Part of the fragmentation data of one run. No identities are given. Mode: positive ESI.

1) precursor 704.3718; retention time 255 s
343.1636=100 593.3335=98 704.3771=87 344.1719=57 592.3168=36 702.3447=30 89.0618=29 591.3173=28 537.2976=27 580.2990=25 579.2891=25 537.2736=24 353.1484=23 594.3407=21 345.1787=21 578.2881=20 381.1399=20 469.2550=19

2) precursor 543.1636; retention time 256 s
347.1067=100 543.1564=24 299.1731=21 133.0848=19 177.1113=18 184.0746=14 210.0546=13 348.1030=12 541.2280=12 243.1262=11 238.1261=10 284.1203=10 285.1370=10 315.1004=9 126.0932=9 124.0814=8 130.0636=8 541.1646=8

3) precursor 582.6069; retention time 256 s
89.0609=100 133.0855=64 177.1138=33 102.0669=24 343.1639=24 316.1519=21 232.1337=19 166.0911=18 243.1487=17 330.2065=17 117.0902=17 462.2003=16 346.1928=16 155.0979=15 331.1667=14 199.1223=14 344.1737=14 400.1372=14

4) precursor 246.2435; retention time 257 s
246.2450=100 124.0845=10 98.8634=9 170.9863=6 240.8007=5 88.0751=4 192.1836=4 104.0940=4 115.1136=4 193.1957=4 84.9608=4 232.8745=3 228.2307=3

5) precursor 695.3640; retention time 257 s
280.1193=100 403.1877=33 278.1036=23 405.2007=21 425.1624=19 693.3505=18 262.1094=16 343.1623=16 301.1537=14 381.1842=14 385.1760=12 252.1263=11 263.1080=10 208.0908=9 592.7089=8 281.1247=8 291.1693=7 443.1817=7

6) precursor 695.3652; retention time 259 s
280.1177=100 405.2022=51 407.2162=33 281.1252=27 262.1088=25 403.1881=19 278.0997=19 343.1619=18 301.1540=17 550.2504=17 208.0972=16 693.3448=16 677.3546=14 404.1867=14 252.1201=14 425.1665=13 406.2030=12 344.1712=12

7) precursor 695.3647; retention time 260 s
280.1183=100 405.2035=41 262.1073=27 281.1186=22 252.1210=20 407.2153=20 425.1694=17 406.2033=16 343.1646=16 301.1562=15 208.0977=15 403.1878=15 278.1017=14 675.3395=13 282.1333=13 693.3500=12 344.1700=10 427.1887=9

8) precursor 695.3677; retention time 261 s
280.1172=100 405.2013=33 252.1243=28 301.1569=27 343.1647=25 407.2165=22 208.0921=17 403.1877=15 281.1227=13 695.3694=13 344.1731=12 166.0872=11 385.1786=11 377.2056=9 387.1994=8 677.3512=8 381.1890=8 211.1217=7

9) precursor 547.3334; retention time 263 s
299.1754=100 547.3260=56 133.0854=26 300.1812=21 424.2553=17 177.1138=14 423.2535=14 89.0586=13 240.1659=13 166.0919=12 104.8904=8 347.1434=8 301.1833=8 154.0926=7 409.2075=7 482.1754=7 510.2219=7 243.1518=7

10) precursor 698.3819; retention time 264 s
280.1192=100 405.1996=30 407.2231=26 343.1661=23 252.1248=22 262.1068=21 552.2653=19 377.2097=18 208.0947=15 406.2067=14 379.2198=12 133.0851=12 281.1186=12 89.0610=11 408.2292=11 344.1713=11 387.1884=10 679.3728=9

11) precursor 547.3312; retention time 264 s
299.1744=100 547.3308=40 300.1848=31 221.1448=12 102.0676=11 190.1227=10 545.3033=8 80.0552=7 283.1750=7 425.2675=7 177.1101=6 89.0573=6 348.2070=6 487.1875=6 186.1333=6 346.1821=6 391.7516=6 164.0686=6

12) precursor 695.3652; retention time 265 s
280.1192=100 405.2059=38 343.1629=25 387.1873=16 281.1217=15 427.1857=15 344.1728=12 678.3754=11 252.1248=9 301.1595=8 407.2159=8 593.3311=8 208.0968=8 162.0889=7 280.0841=7 568.2628=7 552.2584=6 262.1073=6

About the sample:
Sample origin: Homo sapiens
Acquired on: maXis
Study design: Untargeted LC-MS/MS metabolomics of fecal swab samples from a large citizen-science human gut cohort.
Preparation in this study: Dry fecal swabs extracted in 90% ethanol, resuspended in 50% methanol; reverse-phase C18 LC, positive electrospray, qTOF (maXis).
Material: feces
Extract: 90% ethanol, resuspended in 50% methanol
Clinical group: unhealthy (not otherwise specified)
Title: AmericanGut3K dataset
Repository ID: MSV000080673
